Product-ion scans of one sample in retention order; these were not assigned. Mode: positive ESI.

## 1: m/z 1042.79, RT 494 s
Ion m/z | RA
----- | -----
122.92 | 0.156
158.96 | 0.253
226.95 | 1.000
227.95 | 0.257
333.28 | 0.170
362.93 | 0.316
423.14 | 0.156
426.31 | 0.170
430.91 | 0.559
431.80 | 0.170
498.95 | 0.205
561.23 | 0.163
791.01 | 0.167
918.89 | 0.174

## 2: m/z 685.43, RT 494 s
Ion m/z | RA
----- | -----
47.60 | 0.130
59.80 | 0.154
128.95 | 0.154
226.96 | 0.206
261.90 | 0.136
402.85 | 0.130
420.88 | 0.188
467.50 | 0.139
475.36 | 0.128
524.79 | 0.130
643.27 | 0.125
650.40 | 0.154
685.43 | 1.000
685.56 | 0.130

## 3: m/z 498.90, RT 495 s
Ion m/z | RA
----- | -----
84.45 | 0.224
143.08 | 0.224
158.96 | 1.000
172.22 | 0.262
181.08 | 0.195
184.81 | 0.238
184.89 | 0.267
226.95 | 0.186
298.90 | 0.200
335.23 | 0.229
384.83 | 0.233
482.84 | 0.205
496.84 | 0.233
497.24 | 0.281

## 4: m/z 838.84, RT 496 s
Ion m/z | RA
----- | -----
126.64 | 0.095
130.12 | 0.095
158.96 | 0.195
226.95 | 1.000
227.96 | 0.107
294.94 | 0.107
324.21 | 0.093
362.93 | 0.318
424.32 | 0.101
482.22 | 0.099
520.78 | 0.097
532.30 | 0.097
822.81 | 0.099
831.07 | 0.095

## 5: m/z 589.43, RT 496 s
Ion m/z | RA
----- | -----
137.06 | 0.205
139.44 | 0.215
249.92 | 0.242
252.88 | 0.219
265.96 | 0.237
349.15 | 0.247
413.33 | 0.210
415.34 | 0.224
527.37 | 0.205
555.55 | 0.205
556.35 | 0.228
563.34 | 0.251
587.56 | 0.242
589.42 | 1.000

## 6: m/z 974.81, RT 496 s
Ion m/z | RA
----- | -----
121.78 | 0.172
148.08 | 0.172
158.97 | 0.233
202.99 | 0.150
226.95 | 1.000
227.95 | 0.196
265.97 | 0.175
310.18 | 0.169
333.51 | 0.150
362.92 | 0.298
430.91 | 0.362
498.91 | 0.344
566.88 | 0.166
587.49 | 0.147

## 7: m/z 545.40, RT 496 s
Ion m/z | RA
----- | -----
120.99 | 0.153
135.00 | 0.157
178.98 | 0.281
187.56 | 0.160
223.09 | 0.153
339.16 | 0.160
341.18 | 0.178
409.13 | 0.167
501.47 | 0.189
529.35 | 0.178
539.98 | 0.214
543.46 | 0.224
545.39 | 1.000
545.47 | 0.331

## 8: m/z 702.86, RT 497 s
Ion m/z | RA
----- | -----
59.96 | 0.088
64.42 | 0.091
69.29 | 0.091
86.31 | 0.088
100.15 | 0.089
111.84 | 0.107
119.56 | 0.089
158.97 | 0.827
188.60 | 0.111
215.02 | 0.093
226.95 | 1.000
227.95 | 0.139
369.58 | 0.093
670.97 | 0.096

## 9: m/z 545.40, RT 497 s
Ion m/z | RA
----- | -----
86.54 | 0.179
135.01 | 0.191
220.13 | 0.171
302.85 | 0.171
346.18 | 0.195
488.39 | 0.167
510.83 | 0.215
510.88 | 0.239
511.35 | 0.167
511.84 | 0.219
513.32 | 0.195
543.40 | 0.191
543.51 | 0.219
545.40 | 1.000

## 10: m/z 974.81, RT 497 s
Ion m/z | RA
----- | -----
96.70 | 0.130
149.11 | 0.146
158.96 | 0.177
202.99 | 0.130
207.07 | 0.138
226.95 | 1.000
362.93 | 0.203
371.17 | 0.135
430.91 | 0.361
502.88 | 0.163
528.28 | 0.135
556.81 | 0.130
586.24 | 0.135
658.25 | 0.141

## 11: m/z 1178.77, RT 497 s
Ion m/z | RA
----- | -----
56.33 | 0.291
158.96 | 0.235
221.10 | 0.255
226.95 | 1.000
259.17 | 0.275
294.94 | 0.316
362.93 | 0.587
430.91 | 0.479
528.31 | 0.255
634.94 | 0.235
685.43 | 0.255
717.23 | 0.240
906.60 | 0.265
959.71 | 0.265

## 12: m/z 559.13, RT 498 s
Ion m/z | RA
----- | -----
141.96 | 0.289
158.96 | 0.267
162.96 | 0.322
217.04 | 0.294
219.13 | 0.267
222.90 | 0.289
240.91 | 0.433
340.83 | 0.261
357.15 | 0.272
503.38 | 0.300
524.82 | 0.261
526.82 | 0.250
557.41 | 0.317
559.13 | 1.000

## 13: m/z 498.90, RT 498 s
Ion m/z | RA
----- | -----
123.74 | 0.236
144.93 | 0.242
158.97 | 1.000
184.89 | 0.210
193.17 | 0.293
226.96 | 0.268
230.92 | 0.274
231.02 | 0.299
231.93 | 0.274
357.18 | 0.261
413.32 | 0.312
441.34 | 0.261
459.31 | 0.229
497.33 | 0.280

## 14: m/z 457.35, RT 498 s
Ion m/z | RA
----- | -----
121.10 | 0.095
133.67 | 0.097
140.96 | 0.081
162.96 | 0.099
193.09 | 0.108
255.01 | 0.079
296.15 | 0.117
311.15 | 0.092
323.41 | 0.079
389.23 | 0.101
405.24 | 0.099
413.69 | 0.081
455.32 | 0.095
457.35 | 1.000

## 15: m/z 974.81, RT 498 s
Ion m/z | RA
----- | -----
87.83 | 0.287
113.22 | 0.238
158.96 | 0.404
159.00 | 0.260
226.95 | 1.000
242.93 | 0.242
294.95 | 0.292
354.96 | 0.296
362.92 | 0.708
430.91 | 0.359
498.90 | 0.260
703.40 | 0.309
847.16 | 0.422
860.57 | 0.256

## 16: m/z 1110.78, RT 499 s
Ion m/z | RA
----- | -----
158.96 | 0.331
226.95 | 1.000
254.12 | 0.189
362.92 | 0.271
430.91 | 0.348
430.92 | 0.361
430.93 | 0.305
562.78 | 0.219
626.84 | 0.193
635.85 | 0.193
649.25 | 0.236
715.84 | 0.202
749.43 | 0.193
930.85 | 0.253

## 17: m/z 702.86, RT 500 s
Ion m/z | RA
----- | -----
90.59 | 0.083
156.67 | 0.083
158.96 | 0.395
197.80 | 0.078
220.09 | 0.074
224.13 | 0.082
226.95 | 1.000
281.11 | 0.077
294.93 | 0.077
362.92 | 0.110
416.27 | 0.075
515.48 | 0.179
549.36 | 0.072
637.51 | 0.072

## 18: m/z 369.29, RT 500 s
Ion m/z | RA
----- | -----
157.48 | 0.295
237.15 | 0.243
282.28 | 0.214
287.28 | 0.237
295.78 | 0.081
305.15 | 0.225
363.31 | 0.139
367.20 | 0.139
369.30 | 1.000
369.43 | 0.145
369.60 | 0.162

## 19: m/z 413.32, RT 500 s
Ion m/z | RA
----- | -----
112.99 | 0.317
159.97 | 0.374
163.07 | 0.309
222.40 | 0.273
243.26 | 0.295
252.92 | 0.381
262.89 | 0.324
301.18 | 0.281
371.16 | 0.288
372.18 | 0.309
413.12 | 0.273
413.18 | 0.324
413.23 | 0.288
413.32 | 1.000

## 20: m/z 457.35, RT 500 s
Ion m/z | RA
----- | -----
83.57 | 0.269
120.06 | 0.321
141.15 | 0.209
147.96 | 0.388
184.89 | 0.306
226.95 | 0.194
262.13 | 0.209
280.90 | 0.299
319.15 | 0.239
393.20 | 0.254
443.34 | 0.351
455.29 | 0.351
457.29 | 0.313
457.34 | 1.000

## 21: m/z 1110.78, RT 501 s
Ion m/z | RA
----- | -----
173.12 | 0.188
197.01 | 0.144
219.79 | 0.140
226.95 | 1.000
268.87 | 0.164
353.18 | 0.154
362.93 | 0.442
430.91 | 0.164
430.96 | 0.223
432.85 | 0.158
498.89 | 0.226
634.90 | 0.271
706.12 | 0.178
872.66 | 0.158

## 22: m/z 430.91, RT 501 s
Ion m/z | RA
----- | -----
45.62 | 0.328
85.20 | 0.373
98.98 | 0.328
137.09 | 0.388
139.08 | 0.276
141.11 | 0.246
158.97 | 1.000
226.95 | 0.604
262.10 | 0.246
300.89 | 0.299
336.27 | 0.284
371.15 | 0.254
429.22 | 0.261
429.33 | 0.239

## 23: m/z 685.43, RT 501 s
Ion m/z | RA
----- | -----
158.96 | 0.329
195.13 | 0.390
311.09 | 0.315
335.15 | 0.301
410.32 | 0.363
420.85 | 0.514
449.39 | 0.315
511.30 | 0.336
521.82 | 0.336
578.72 | 0.322
621.43 | 0.349
661.46 | 0.301
667.42 | 0.384
685.43 | 1.000

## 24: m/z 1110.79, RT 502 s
Ion m/z | RA
----- | -----
158.96 | 0.231
195.23 | 0.171
226.95 | 1.000
242.93 | 0.185
285.10 | 0.192
362.92 | 0.484
430.91 | 0.723
438.02 | 0.174
566.89 | 0.345
617.18 | 0.174
658.58 | 0.174
673.01 | 0.182
674.73 | 0.174
751.40 | 0.182

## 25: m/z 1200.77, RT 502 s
Ion m/z | RA
----- | -----
63.99 | 0.357
135.02 | 0.465
226.95 | 1.000
263.12 | 0.450
288.09 | 0.411
617.27 | 0.519
662.45 | 0.357
784.58 | 0.349
863.79 | 0.349
951.00 | 0.333
1123.62 | 0.380
1198.58 | 0.403
1200.77 | 0.946
1200.88 | 0.496

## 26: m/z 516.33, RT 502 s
Ion m/z | RA
----- | -----
121.09 | 0.981
142.94 | 0.849
176.11 | 0.830
184.89 | 0.905
227.95 | 1.000
231.12 | 0.849
245.08 | 0.886
248.13 | 1.000
249.11 | 0.849
305.17 | 1.000
456.29 | 0.962
460.33 | 0.924
516.30 | 0.981
516.37 | 0.849

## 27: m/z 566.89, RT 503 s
Ion m/z | RA
----- | -----
90.98 | 0.113
116.93 | 0.134
147.07 | 0.116
158.96 | 0.402
159.61 | 0.111
159.97 | 0.124
226.95 | 1.000
226.99 | 0.162
235.10 | 0.119
241.72 | 0.186
434.88 | 0.137
491.30 | 0.126
544.00 | 0.152
564.36 | 0.113

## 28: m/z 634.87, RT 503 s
Ion m/z | RA
----- | -----
90.98 | 0.203
95.08 | 0.190
109.24 | 0.186
158.87 | 0.186
158.97 | 0.963
179.21 | 0.211
224.54 | 0.231
226.95 | 1.000
375.16 | 0.203
430.97 | 0.186
468.91 | 0.236
489.37 | 0.236
631.89 | 0.264
634.93 | 0.252

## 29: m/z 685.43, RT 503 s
Ion m/z | RA
----- | -----
105.68 | 0.251
160.72 | 0.208
164.93 | 0.216
165.06 | 0.208
214.11 | 0.251
222.14 | 0.221
293.14 | 0.221
309.20 | 0.242
465.16 | 0.208
517.76 | 0.208
675.91 | 0.247
683.44 | 0.212
685.44 | 1.000
685.53 | 0.277

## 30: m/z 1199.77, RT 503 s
Ion m/z | RA
----- | -----
78.07 | 0.268
179.65 | 0.332
244.99 | 0.245
373.97 | 0.255
521.15 | 0.218
638.78 | 0.209
675.70 | 0.232
678.67 | 0.223
774.19 | 0.223
814.69 | 0.245
915.72 | 0.223
921.60 | 0.255
1037.30 | 0.245
1199.76 | 1.000

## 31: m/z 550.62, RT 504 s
Ion m/z | RA
----- | -----
137.13 | 0.333
140.95 | 0.347
155.07 | 0.389
163.14 | 0.278
263.15 | 0.306
287.86 | 0.319
298.34 | 0.354
299.36 | 0.306
338.87 | 0.354
404.31 | 0.278
455.44 | 0.312
490.33 | 0.333
547.87 | 0.312
550.63 | 1.000

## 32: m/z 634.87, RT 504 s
Ion m/z | RA
----- | -----
158.96 | 0.919
162.65 | 0.197
181.09 | 0.161
191.21 | 0.200
226.95 | 1.000
227.97 | 0.165
321.20 | 0.179
334.27 | 0.168
383.26 | 0.161
487.41 | 0.172
543.33 | 0.165
631.57 | 0.168
632.52 | 0.175
635.12 | 0.189

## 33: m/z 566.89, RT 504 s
Ion m/z | RA
----- | -----
69.40 | 0.230
70.50 | 0.226
90.36 | 0.212
123.13 | 0.290
158.97 | 0.724
226.95 | 1.000
235.13 | 0.198
300.89 | 0.198
322.86 | 0.235
388.87 | 0.198
504.38 | 0.212
532.37 | 0.253
545.36 | 0.406
566.63 | 0.198

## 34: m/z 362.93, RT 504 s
Ion m/z | RA
----- | -----
112.37 | 0.377
113.69 | 0.321
147.11 | 0.387
157.54 | 0.255
158.02 | 0.349
158.96 | 1.000
180.98 | 0.302
207.03 | 0.358
218.48 | 0.170
219.14 | 0.321
277.14 | 0.462
303.15 | 0.179
361.22 | 0.368
363.28 | 0.330

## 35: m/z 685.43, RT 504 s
Ion m/z | RA
----- | -----
69.68 | 0.282
226.95 | 0.487
233.11 | 0.314
274.12 | 0.289
300.71 | 0.385
369.21 | 0.295
415.10 | 0.282
429.36 | 0.372
597.26 | 0.327
649.41 | 0.289
683.48 | 0.365
683.56 | 0.282
685.44 | 1.000
685.66 | 0.385

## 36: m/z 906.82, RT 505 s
Ion m/z | RA
----- | -----
142.96 | 0.129
158.73 | 0.115
158.96 | 0.205
158.98 | 0.122
226.95 | 1.000
320.87 | 0.122
362.92 | 0.339
369.20 | 0.117
371.16 | 0.122
378.34 | 0.129
430.92 | 0.219
534.06 | 0.117
644.78 | 0.129
832.64 | 0.117

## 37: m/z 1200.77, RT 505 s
Ion m/z | RA
----- | -----
134.35 | 0.212
158.97 | 0.235
219.17 | 0.346
222.37 | 0.217
226.95 | 0.267
518.33 | 0.207
526.32 | 0.281
673.66 | 0.272
736.42 | 0.203
773.25 | 0.217
792.82 | 0.217
1008.26 | 0.212
1197.76 | 0.290
1200.78 | 1.000

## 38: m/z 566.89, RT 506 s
Ion m/z | RA
----- | -----
95.08 | 0.331
115.23 | 0.362
134.27 | 0.433
158.96 | 0.716
159.97 | 0.370
226.95 | 1.000
228.96 | 0.409
379.24 | 0.346
434.89 | 0.417
492.34 | 0.370
534.34 | 0.339
552.28 | 0.465
563.37 | 0.378
564.41 | 0.764

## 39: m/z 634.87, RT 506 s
Ion m/z | RA
----- | -----
72.76 | 0.266
90.97 | 0.237
98.08 | 0.299
158.97 | 1.000
168.20 | 0.249
207.07 | 0.243
226.95 | 0.723
263.18 | 0.282
319.27 | 0.249
359.19 | 0.339
598.89 | 0.254
609.73 | 0.294
612.09 | 0.373
633.11 | 0.260

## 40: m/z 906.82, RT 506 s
Ion m/z | RA
----- | -----
77.86 | 0.137
136.70 | 0.189
158.97 | 0.447
226.95 | 1.000
227.94 | 0.126
269.17 | 0.129
294.94 | 0.214
301.21 | 0.195
303.10 | 0.123
345.32 | 0.121
362.93 | 0.452
404.16 | 0.121
837.61 | 0.142
841.04 | 0.134

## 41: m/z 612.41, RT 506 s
Ion m/z | RA
----- | -----
175.61 | 0.169
210.62 | 0.166
263.12 | 0.153
274.16 | 0.134
311.30 | 0.134
376.26 | 0.169
437.78 | 0.163
489.36 | 0.143
535.29 | 0.134
573.47 | 0.231
607.05 | 0.186
610.08 | 0.137
612.42 | 1.000
612.54 | 0.137

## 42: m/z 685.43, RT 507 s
Ion m/z | RA
----- | -----
194.09 | 0.055
245.07 | 0.054
262.28 | 0.053
302.12 | 0.051
345.28 | 0.056
403.28 | 0.052
437.69 | 0.053
585.53 | 0.057
665.43 | 0.061
682.50 | 0.064
682.75 | 0.062
683.43 | 0.062
685.43 | 1.000
685.58 | 0.065

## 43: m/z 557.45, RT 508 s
Ion m/z | RA
----- | -----
101.52 | 0.177
193.52 | 0.156
209.12 | 0.152
249.12 | 0.166
263.89 | 0.156
301.21 | 1.000
302.22 | 0.375
311.13 | 0.152
330.88 | 0.156
487.41 | 0.258
554.38 | 0.201
555.35 | 0.163
555.42 | 0.173
557.49 | 0.159

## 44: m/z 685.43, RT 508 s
Ion m/z | RA
----- | -----
55.09 | 0.137
226.95 | 0.153
261.12 | 0.130
498.94 | 0.123
520.68 | 0.135
611.13 | 0.128
632.90 | 0.123
648.43 | 0.128
669.73 | 0.133
682.61 | 0.228
683.64 | 0.151
685.43 | 1.000
685.51 | 0.270
685.55 | 0.198

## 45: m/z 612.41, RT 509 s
Ion m/z | RA
----- | -----
135.00 | 0.157
139.11 | 0.179
178.94 | 0.190
230.93 | 0.165
243.06 | 0.209
260.16 | 0.183
313.86 | 0.172
446.27 | 0.183
448.28 | 0.161
590.74 | 0.165
591.06 | 0.190
603.40 | 0.165
609.34 | 0.322
612.41 | 1.000

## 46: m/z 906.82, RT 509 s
Ion m/z | RA
----- | -----
88.52 | 0.154
92.71 | 0.154
158.94 | 0.139
158.96 | 0.667
162.93 | 0.159
226.95 | 1.000
227.27 | 0.130
227.96 | 0.142
265.14 | 0.162
294.94 | 0.145
301.20 | 0.261
362.93 | 0.183
432.90 | 0.165
604.84 | 0.139

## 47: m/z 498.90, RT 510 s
Ion m/z | RA
----- | -----
76.92 | 0.211
90.98 | 0.263
139.08 | 0.190
139.11 | 0.186
156.79 | 0.190
158.96 | 1.000
159.97 | 0.198
161.06 | 0.198
226.95 | 0.368
227.96 | 0.190
229.48 | 0.206
302.20 | 0.202
313.19 | 0.231
362.87 | 0.202

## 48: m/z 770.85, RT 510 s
Ion m/z | RA
----- | -----
60.87 | 0.180
80.46 | 0.190
121.64 | 0.167
134.25 | 0.163
158.96 | 0.510
226.95 | 1.000
227.95 | 0.170
294.93 | 0.163
362.92 | 0.531
369.20 | 0.201
427.24 | 0.153
655.56 | 0.167
736.98 | 0.180
739.46 | 0.160

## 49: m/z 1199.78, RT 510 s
Ion m/z | RA
----- | -----
216.93 | 0.118
218.91 | 0.138
219.17 | 0.184
273.07 | 0.120
362.94 | 0.182
465.37 | 0.130
676.33 | 0.120
679.30 | 0.125
881.20 | 0.169
921.60 | 0.153
950.90 | 0.125
978.20 | 0.123
1199.41 | 0.135
1199.76 | 1.000

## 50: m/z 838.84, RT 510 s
Ion m/z | RA
----- | -----
49.52 | 0.117
56.53 | 0.102
114.81 | 0.119
158.97 | 0.567
172.80 | 0.109
224.03 | 0.117
226.95 | 1.000
227.96 | 0.127
294.95 | 0.182
344.81 | 0.107
362.92 | 0.275
363.92 | 0.104
373.24 | 0.111
430.91 | 0.221

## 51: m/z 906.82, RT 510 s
Ion m/z | RA
----- | -----
118.73 | 0.147
149.19 | 0.156
158.97 | 0.434
226.95 | 1.000
227.96 | 0.186
228.41 | 0.189
301.21 | 0.145
362.92 | 0.330
363.92 | 0.147
364.93 | 0.165
406.89 | 0.147
430.91 | 0.310
498.90 | 0.198
904.59 | 0.171

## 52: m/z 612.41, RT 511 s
Ion m/z | RA
----- | -----
111.11 | 0.130
139.07 | 0.133
205.14 | 0.143
243.94 | 0.202
252.86 | 0.113
252.89 | 0.120
270.99 | 0.113
366.94 | 0.118
527.44 | 0.146
554.30 | 0.141
609.38 | 0.138
610.12 | 0.143
610.33 | 0.125
612.41 | 1.000

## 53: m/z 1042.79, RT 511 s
Ion m/z | RA
----- | -----
225.40 | 0.158
226.95 | 1.000
294.93 | 0.190
301.17 | 0.132
337.09 | 0.152
362.93 | 0.414
430.92 | 0.302
432.94 | 0.184
438.18 | 0.126
439.02 | 0.164
466.23 | 0.124
670.51 | 0.129
682.69 | 0.144
1039.84 | 0.141

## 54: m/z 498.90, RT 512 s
Ion m/z | RA
----- | -----
65.51 | 0.173
80.61 | 0.240
89.07 | 0.231
90.97 | 0.191
151.05 | 0.218
158.96 | 1.000
162.93 | 0.178
226.95 | 0.365
228.95 | 0.196
230.11 | 0.289
297.86 | 0.209
384.84 | 0.178
496.33 | 0.200
498.81 | 0.178

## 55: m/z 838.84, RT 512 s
Ion m/z | RA
----- | -----
123.11 | 0.121
158.96 | 0.457
181.05 | 0.123
221.11 | 0.123
226.95 | 1.000
234.19 | 0.156
260.66 | 0.154
294.93 | 0.121
349.27 | 0.149
362.93 | 0.284
430.92 | 0.301
498.88 | 0.130
518.82 | 0.140
635.47 | 0.116

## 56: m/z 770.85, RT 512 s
Ion m/z | RA
----- | -----
92.51 | 0.073
158.96 | 0.447
226.95 | 1.000
294.93 | 0.074
294.96 | 0.064
362.92 | 0.100
378.85 | 0.067
450.82 | 0.067
488.90 | 0.064
514.31 | 0.062
592.85 | 0.062
679.16 | 0.062
701.38 | 0.080
705.27 | 0.065

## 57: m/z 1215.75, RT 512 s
Ion m/z | RA
----- | -----
158.96 | 0.117
226.95 | 0.185
237.17 | 0.141
245.72 | 0.138
301.21 | 0.154
406.93 | 0.117
430.91 | 0.198
468.08 | 0.130
471.38 | 0.125
601.38 | 0.117
664.81 | 0.125
928.73 | 0.128
1118.79 | 0.180
1215.75 | 1.000

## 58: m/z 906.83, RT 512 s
Ion m/z | RA
----- | -----
115.08 | 0.110
158.96 | 0.178
158.99 | 0.144
226.95 | 1.000
249.15 | 0.096
277.17 | 0.104
294.94 | 0.223
362.92 | 0.295
430.91 | 0.170
430.92 | 0.174
432.92 | 0.102
446.39 | 0.108
646.31 | 0.098
677.83 | 0.127

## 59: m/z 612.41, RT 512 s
Ion m/z | RA
----- | -----
51.12 | 0.148
135.00 | 0.158
173.70 | 0.183
240.90 | 0.169
283.26 | 0.148
320.87 | 0.141
347.48 | 0.158
359.23 | 0.176
366.79 | 0.158
537.35 | 0.169
561.34 | 0.162
609.75 | 0.194
612.36 | 0.162
612.41 | 1.000

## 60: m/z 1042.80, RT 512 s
Ion m/z | RA
----- | -----
138.32 | 0.217
158.97 | 0.252
159.98 | 0.240
178.31 | 0.181
226.95 | 1.000
227.95 | 0.217
324.10 | 0.205
354.28 | 0.193
362.92 | 0.335
363.95 | 0.177
364.92 | 0.189
430.92 | 0.429
498.89 | 0.287
516.82 | 0.177

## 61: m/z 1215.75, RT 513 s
Ion m/z | RA
----- | -----
158.96 | 0.114
205.03 | 0.153
226.95 | 0.400
264.18 | 0.125
298.97 | 0.142
424.04 | 0.136
470.02 | 0.128
607.82 | 0.122
833.77 | 0.200
845.08 | 0.117
878.78 | 0.164
893.20 | 0.117
947.27 | 0.142
1215.75 | 1.000

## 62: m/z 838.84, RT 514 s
Ion m/z | RA
----- | -----
58.18 | 0.070
88.44 | 0.073
158.96 | 0.233
163.11 | 0.071
226.95 | 1.000
227.96 | 0.154
294.94 | 0.207
362.93 | 0.196
363.94 | 0.078
430.91 | 0.087
498.90 | 0.084
520.79 | 0.080
588.81 | 0.087
684.90 | 0.077

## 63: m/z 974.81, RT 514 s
Ion m/z | RA
----- | -----
60.65 | 0.102
158.97 | 0.130
182.64 | 0.092
189.63 | 0.098
226.95 | 1.000
227.96 | 0.100
298.91 | 0.102
309.12 | 0.106
362.93 | 0.235
373.19 | 0.090
430.91 | 0.281
432.17 | 0.098
502.89 | 0.094
768.19 | 0.122

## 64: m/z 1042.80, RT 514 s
Ion m/z | RA
----- | -----
158.96 | 0.179
226.95 | 1.000
329.24 | 0.179
350.72 | 0.159
362.92 | 0.234
430.91 | 0.217
431.91 | 0.162
483.08 | 0.155
504.89 | 0.176
548.82 | 0.162
566.88 | 0.193
610.87 | 0.155
901.81 | 0.166
962.29 | 0.183

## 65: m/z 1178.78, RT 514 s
Ion m/z | RA
----- | -----
106.95 | 0.150
226.95 | 1.000
227.95 | 0.159
277.18 | 0.146
294.93 | 0.261
362.92 | 0.392
430.92 | 0.229
440.87 | 0.169
498.91 | 0.143
499.90 | 0.229
566.89 | 0.191
634.87 | 0.217
700.05 | 0.156
898.60 | 0.146

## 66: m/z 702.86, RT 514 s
Ion m/z | RA
----- | -----
55.35 | 0.089
71.44 | 0.090
90.98 | 0.090
158.96 | 0.805
226.95 | 1.000
230.92 | 0.124
252.88 | 0.102
359.15 | 0.089
362.92 | 0.167
461.29 | 0.089
699.44 | 0.095
699.97 | 0.109
700.95 | 0.089
702.48 | 0.105

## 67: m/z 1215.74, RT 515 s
Ion m/z | RA
----- | -----
158.96 | 0.142
163.05 | 0.115
163.56 | 0.115
168.71 | 0.150
239.09 | 0.122
270.98 | 0.125
465.22 | 0.107
493.12 | 0.120
784.77 | 0.132
906.93 | 0.140
919.68 | 0.127
970.00 | 0.153
1213.65 | 0.109
1215.75 | 1.000

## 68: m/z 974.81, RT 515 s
Ion m/z | RA
----- | -----
158.96 | 0.234
168.39 | 0.076
175.15 | 0.093
223.09 | 0.078
226.95 | 1.000
249.16 | 0.080
362.93 | 0.393
363.92 | 0.083
430.91 | 0.324
430.96 | 0.081
434.89 | 0.085
472.37 | 0.112
498.90 | 0.122
541.28 | 0.093

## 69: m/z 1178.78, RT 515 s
Ion m/z | RA
----- | -----
79.69 | 0.217
135.05 | 0.194
158.96 | 0.289
226.95 | 1.000
295.02 | 0.253
301.21 | 0.257
329.23 | 0.190
336.93 | 0.190
362.93 | 0.482
362.95 | 0.344
430.91 | 0.273
498.90 | 0.217
566.90 | 0.206
995.52 | 0.202

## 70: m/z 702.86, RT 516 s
Ion m/z | RA
----- | -----
90.98 | 0.116
158.96 | 1.000
226.95 | 0.995
230.95 | 0.116
329.20 | 0.219
337.18 | 0.125
362.24 | 0.111
362.93 | 0.163
389.31 | 0.111
437.19 | 0.123
489.83 | 0.111
562.39 | 0.118
700.47 | 0.130
700.69 | 0.144

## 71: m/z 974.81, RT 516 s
Ion m/z | RA
----- | -----
57.40 | 0.152
84.88 | 0.152
158.96 | 0.238
203.04 | 0.182
226.95 | 1.000
226.98 | 0.397
227.96 | 0.209
268.96 | 0.162
295.01 | 0.159
362.92 | 0.311
366.11 | 0.166
430.91 | 0.477
431.93 | 0.166
558.79 | 0.162

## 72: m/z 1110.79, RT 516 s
Ion m/z | RA
----- | -----
76.74 | 0.304
97.02 | 0.222
226.95 | 1.000
227.97 | 0.309
430.92 | 0.792
431.92 | 0.314
498.90 | 0.319
629.54 | 0.266
634.87 | 0.357
650.24 | 0.242
673.95 | 0.237
766.21 | 0.222
795.70 | 0.261
895.12 | 0.237

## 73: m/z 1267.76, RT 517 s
Ion m/z | RA
----- | -----
129.12 | 0.185
226.95 | 0.268
574.79 | 0.217
720.72 | 0.209
740.79 | 0.209
766.79 | 0.240
913.30 | 0.181
962.17 | 0.173
1070.61 | 0.185
1077.61 | 0.197
1199.77 | 1.000
1200.79 | 0.555
1201.77 | 0.512
1201.80 | 0.350

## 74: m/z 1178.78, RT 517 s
Ion m/z | RA
----- | -----
81.10 | 0.418
156.12 | 0.381
226.95 | 0.880
282.32 | 0.343
308.63 | 0.366
320.87 | 0.366
362.92 | 0.911
363.00 | 0.440
366.90 | 0.313
379.92 | 0.358
430.91 | 1.000
498.91 | 0.589
634.88 | 0.351
836.82 | 0.410

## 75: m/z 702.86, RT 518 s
Ion m/z | RA
----- | -----
90.97 | 0.123
158.97 | 0.410
158.99 | 0.093
209.06 | 0.088
226.92 | 0.111
226.95 | 1.000
227.96 | 0.125
345.25 | 0.103
358.89 | 0.091
361.23 | 0.099
362.93 | 0.126
389.26 | 0.088
587.52 | 0.088
670.43 | 0.093

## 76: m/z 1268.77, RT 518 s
Ion m/z | RA
----- | -----
158.96 | 0.337
219.17 | 0.247
226.95 | 0.563
301.21 | 0.268
548.78 | 0.279
841.40 | 0.284
867.70 | 0.305
942.83 | 0.268
1019.28 | 0.268
1199.76 | 0.947
1200.79 | 1.000
1201.78 | 0.816
1202.80 | 0.263
1207.70 | 0.274

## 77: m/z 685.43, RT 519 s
Ion m/z | RA
----- | -----
78.25 | 0.143
138.06 | 0.122
163.07 | 0.135
295.28 | 0.170
295.93 | 0.138
439.37 | 0.138
515.32 | 0.133
553.39 | 0.130
612.53 | 0.149
663.11 | 0.143
682.20 | 0.133
685.43 | 1.000
685.54 | 0.191
685.56 | 0.154

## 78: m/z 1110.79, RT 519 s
Ion m/z | RA
----- | -----
75.73 | 0.149
174.94 | 0.189
226.95 | 1.000
301.21 | 0.155
306.70 | 0.183
342.03 | 0.149
353.20 | 0.152
362.92 | 0.295
362.95 | 0.323
430.91 | 0.488
430.97 | 0.165
470.84 | 0.158
566.88 | 0.165
639.47 | 0.152

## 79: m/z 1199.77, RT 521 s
Ion m/z | RA
----- | -----
86.86 | 0.033
158.97 | 0.029
177.14 | 0.040
219.17 | 0.139
226.96 | 0.036
523.24 | 0.031
548.94 | 0.031
597.39 | 0.031
681.41 | 0.030
739.28 | 0.031
921.58 | 0.038
923.61 | 0.035
1195.84 | 0.035
1199.77 | 1.000

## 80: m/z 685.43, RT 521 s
Ion m/z | RA
----- | -----
171.06 | 0.113
225.12 | 0.153
226.95 | 0.180
226.99 | 0.115
279.16 | 0.137
372.17 | 0.145
385.83 | 0.113
442.83 | 0.121
443.39 | 0.126
573.79 | 0.113
582.83 | 0.115
640.08 | 0.113
650.41 | 0.129
685.43 | 1.000

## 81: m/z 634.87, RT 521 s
Ion m/z | RA
----- | -----
111.30 | 0.115
119.98 | 0.111
158.96 | 0.394
209.07 | 0.108
226.95 | 1.000
227.95 | 0.104
242.92 | 0.142
265.14 | 0.104
362.94 | 0.130
366.79 | 0.108
521.38 | 0.104
578.63 | 0.117
599.87 | 0.115
634.97 | 0.106

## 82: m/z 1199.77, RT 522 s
Ion m/z | RA
----- | -----
219.17 | 0.165
226.95 | 0.052
245.15 | 0.040
249.11 | 0.036
899.61 | 0.042
921.58 | 0.090
922.60 | 0.061
922.70 | 0.037
1185.29 | 0.042
1195.28 | 0.061
1199.38 | 0.048
1199.77 | 1.000
1199.97 | 0.056
1200.03 | 0.052

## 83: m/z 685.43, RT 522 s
Ion m/z | RA
----- | -----
132.41 | 0.115
132.95 | 0.092
144.93 | 0.096
181.81 | 0.092
447.38 | 0.104
585.42 | 0.092
650.91 | 0.100
682.15 | 0.096
683.11 | 0.113
683.54 | 0.125
683.61 | 0.090
685.44 | 1.000
685.55 | 0.111
685.60 | 0.100

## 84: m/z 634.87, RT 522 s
Ion m/z | RA
----- | -----
48.66 | 0.208
70.04 | 0.269
85.29 | 0.226
100.27 | 0.335
143.70 | 0.231
158.96 | 0.981
226.95 | 1.000
269.10 | 0.222
271.10 | 0.217
567.01 | 0.302
597.40 | 0.241
610.42 | 0.226
615.41 | 0.274
631.76 | 0.297

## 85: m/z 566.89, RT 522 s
Ion m/z | RA
----- | -----
54.57 | 0.121
58.49 | 0.115
90.98 | 0.162
156.99 | 0.126
158.96 | 1.000
225.69 | 0.141
226.95 | 0.482
228.01 | 0.126
250.12 | 0.115
296.13 | 0.129
299.16 | 0.138
308.91 | 0.174
459.27 | 0.115
563.38 | 0.118

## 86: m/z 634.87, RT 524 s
Ion m/z | RA
----- | -----
45.89 | 0.129
95.70 | 0.127
123.67 | 0.136
158.96 | 0.650
182.27 | 0.131
226.95 | 1.000
247.09 | 0.144
263.12 | 0.131
322.87 | 0.131
407.23 | 0.156
546.40 | 0.134
616.39 | 0.134
634.74 | 0.146
635.10 | 0.164

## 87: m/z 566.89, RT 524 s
Ion m/z | RA
----- | -----
94.04 | 0.193
119.07 | 0.224
121.10 | 0.170
158.96 | 1.000
161.01 | 0.182
173.09 | 0.178
222.15 | 0.174
226.95 | 0.688
229.00 | 0.201
294.97 | 0.178
315.15 | 0.174
532.36 | 0.220
563.38 | 0.313
564.35 | 0.336

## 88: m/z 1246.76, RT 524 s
Ion m/z | RA
----- | -----
158.96 | 0.443
174.94 | 0.307
226.95 | 0.679
362.93 | 1.000
363.22 | 0.322
498.90 | 0.421
565.24 | 0.336
634.86 | 0.857
634.91 | 0.322
691.02 | 0.393
695.03 | 0.350
702.88 | 0.414
830.80 | 0.336
879.73 | 0.386

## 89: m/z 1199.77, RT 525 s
Ion m/z | RA
----- | -----
111.38 | 0.027
219.17 | 0.145
220.18 | 0.036
226.95 | 0.046
230.02 | 0.028
294.94 | 0.036
362.92 | 0.028
564.24 | 0.028
728.81 | 0.029
921.59 | 0.061
923.61 | 0.027
1199.44 | 0.034
1199.77 | 1.000
1199.98 | 0.052

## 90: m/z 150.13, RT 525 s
Ion m/z | RA
----- | -----
106.06 | 0.354
114.26 | 0.490
119.06 | 1.000
124.08 | 0.500
131.02 | 0.135
133.08 | 0.469
133.45 | 0.219
134.09 | 0.510
135.11 | 0.812
135.26 | 0.052
136.99 | 0.219
150.13 | 0.365

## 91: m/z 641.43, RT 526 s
Ion m/z | RA
----- | -----
144.93 | 0.220
188.44 | 0.234
190.94 | 0.297
226.95 | 0.426
243.12 | 0.244
284.27 | 0.344
371.17 | 0.234
519.97 | 0.249
541.48 | 0.225
606.43 | 0.287
639.48 | 0.268
641.44 | 1.000
641.52 | 0.273
641.59 | 0.479

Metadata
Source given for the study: Actinomyces
Acquired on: maXis
Data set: ICBG Stuffs Upload
Tags: proteomics
